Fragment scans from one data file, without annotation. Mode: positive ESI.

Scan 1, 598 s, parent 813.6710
86.096 3
93.076 2
146.981 3
184.073 100
185.076 21
186.078 6
211.915 2
393.851 2
701.717 2

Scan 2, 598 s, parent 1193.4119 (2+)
184.073 100
215.338 7
280.272 8
751.525 18
752.525 17
788.619 42
789.623 18
810.597 96
811.609 34
1455.205 11
1599.209 16
2070.416 13

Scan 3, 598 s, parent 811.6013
86.096 3
146.981 5
184.073 100
606.553 1
628.534 5
752.525 4
811.591 4

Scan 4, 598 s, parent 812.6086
86.096 3
146.981 3
184.073 100
185.076 10
629.533 2
753.524 1

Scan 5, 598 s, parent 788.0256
184.073 100

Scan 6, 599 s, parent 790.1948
86.096 2
184.073 100
185.076 21
186.077 7

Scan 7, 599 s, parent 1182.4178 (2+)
172.795 4
184.073 100
185.075 6
235.106 5
259.348 4
314.054 6
324.420 5
372.265 5
392.119 5
788.608 41
789.614 33
1576.218 15
1577.247 28
1966.641 9

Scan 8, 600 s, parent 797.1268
184.073 100
185.076 4
656.571 3
788.615 9
789.611 2

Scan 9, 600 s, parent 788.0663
86.096 1
184.073 100

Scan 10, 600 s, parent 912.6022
184.073 100
293.088 10
422.201 9
635.583 18
814.622 21

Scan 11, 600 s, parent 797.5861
86.096 1
184.073 100
185.077 7
655.557 1
656.569 14
788.615 6
789.617 5

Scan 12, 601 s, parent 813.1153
86.096 3
109.969 1
146.981 3
184.073 100
185.077 12
186.077 2
314.935 1
368.222 1
469.560 1
693.932 1

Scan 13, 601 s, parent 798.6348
184.073 100
185.076 2
657.565 2
798.634 4

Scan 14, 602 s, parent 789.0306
86.096 1
184.073 100
185.076 6

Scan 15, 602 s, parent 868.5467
79.008 7
176.810 7
179.002 8
197.870 9
341.302 31
551.318 10
618.145 10
629.547 100
715.395 8
763.637 8

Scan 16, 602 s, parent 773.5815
74.071 2
184.073 100
185.076 13
198.871 2
215.837 2
342.308 3
343.311 5
358.387 2
460.842 3
630.549 4
631.555 2
632.557 15
670.760 2
715.559 3

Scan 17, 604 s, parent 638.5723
56.061 65
112.914 86
127.883 100
305.171 94

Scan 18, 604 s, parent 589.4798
89.114 21
114.961 31
193.843 22
214.218 22
239.221 23
276.179 22
408.847 25
456.918 22
589.474 100

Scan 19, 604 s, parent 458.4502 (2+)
81.069 16
91.294 24
128.168 16
203.894 16
262.906 100
313.561 16
341.351 44
445.494 17
458.449 62
660.947 17
823.379 18

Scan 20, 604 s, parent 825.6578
91.292 9
160.242 8
184.073 100
233.491 10
262.252 12
505.723 9

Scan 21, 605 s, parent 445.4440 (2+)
72.847 12
89.027 13
91.293 26
102.491 11
122.444 13
153.163 13
268.298 15
275.916 15
287.082 12
292.501 13
336.292 14
341.352 24
445.443 100
554.202 16
651.732 15

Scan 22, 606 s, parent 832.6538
64.983 13
76.071 15
184.073 100
203.852 17
357.264 17

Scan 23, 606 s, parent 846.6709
160.180 19
184.073 100
195.061 19
289.987 18
438.433 22
661.593 64

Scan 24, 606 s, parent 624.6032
57.034 7
59.061 100
69.885 6
115.871 8
139.944 7
511.568 8

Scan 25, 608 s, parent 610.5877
60.995 5
63.945 5
90.059 5
95.085 9
120.966 31
155.175 5
202.189 6
218.943 22
264.268 41
282.279 7
311.257 100
313.273 18
337.272 20
339.288 98
355.066 8
548.535 31
575.501 98

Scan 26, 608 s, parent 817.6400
184.073 100
185.077 33
186.078 24
213.996 6
609.164 8
667.283 8

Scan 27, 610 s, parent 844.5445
71.086 2
81.070 3
83.085 3
95.085 5
97.101 3
102.067 2
109.101 3
116.027 2
116.914 2
123.082 2
131.109 2
137.838 2
184.073 2
206.844 2
231.143 2
605.549 100
659.595 96

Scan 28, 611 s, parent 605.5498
129.997 26
137.172 28
193.193 34
309.790 31
418.320 31
459.965 39
605.547 100

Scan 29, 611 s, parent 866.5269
120.967 17
164.008 80
174.896 19
184.073 31
510.798 21
558.344 22
768.543 100

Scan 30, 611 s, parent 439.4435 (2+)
91.294 10
99.217 7
102.343 7
121.722 8
130.250 7
149.536 8
164.742 7
202.334 7
241.782 8
268.299 10
302.032 8
324.289 14
439.442 100
799.193 8

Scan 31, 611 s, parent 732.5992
71.971 7
184.073 52
239.833 7
313.272 100
410.986 8

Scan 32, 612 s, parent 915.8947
191.991 34
197.020 34
341.351 95
629.592 100

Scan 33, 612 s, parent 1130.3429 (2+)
164.008 22
179.608 13
605.550 100
606.552 32
768.550 51
769.558 43
1053.503 22
1148.765 25
1161.760 25
1507.772 27
2093.498 25
2150.879 27

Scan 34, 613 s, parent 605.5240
56.062 100
60.026 49
82.940 59
83.085 92
112.966 62

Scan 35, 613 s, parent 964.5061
105.976 17
164.008 21
178.829 19
245.000 22
334.265 23
498.019 23
527.933 22
673.812 21
768.551 100

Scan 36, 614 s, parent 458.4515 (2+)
76.751 7
93.247 7
213.858 7
262.906 12
268.299 12
314.328 12
341.352 39
362.303 14
458.450 100

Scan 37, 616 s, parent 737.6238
313.273 66
314.275 100
315.279 81
316.282 37
538.525 55
539.530 31
540.531 95
607.067 18
658.024 20
675.243 17

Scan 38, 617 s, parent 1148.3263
79.958 18
125.909 24
133.831 24
153.196 21
232.855 28
281.182 24
355.068 100
356.067 66
357.067 54
359.029 36
412.490 26
430.085 25
611.955 32
649.095 33
825.739 30
852.244 23

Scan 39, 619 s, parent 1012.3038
86.089 25
108.148 36
130.975 28
237.078 55
299.062 43
309.315 30
355.068 100
359.025 37
379.704 31
539.751 38
957.453 34

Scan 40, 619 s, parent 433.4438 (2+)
61.402 6
65.451 6
98.406 7
102.529 9
224.655 8
268.298 13
312.288 15
341.350 9
419.517 8
433.442 100
525.230 8
692.757 9

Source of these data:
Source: Homo sapiens
Mass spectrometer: Thermo Q Exactive Orbitrap
Sample: genotype: THEM6 overexpression; material: prostate cancer cells; strain: CWR22res; extract: butanol-methanol 1:1; condition: CWR22res_T6_OE; chromatography: Reversed phase; Acquity CSH C18 (100 x 2.1mm, 1.7um)
Project: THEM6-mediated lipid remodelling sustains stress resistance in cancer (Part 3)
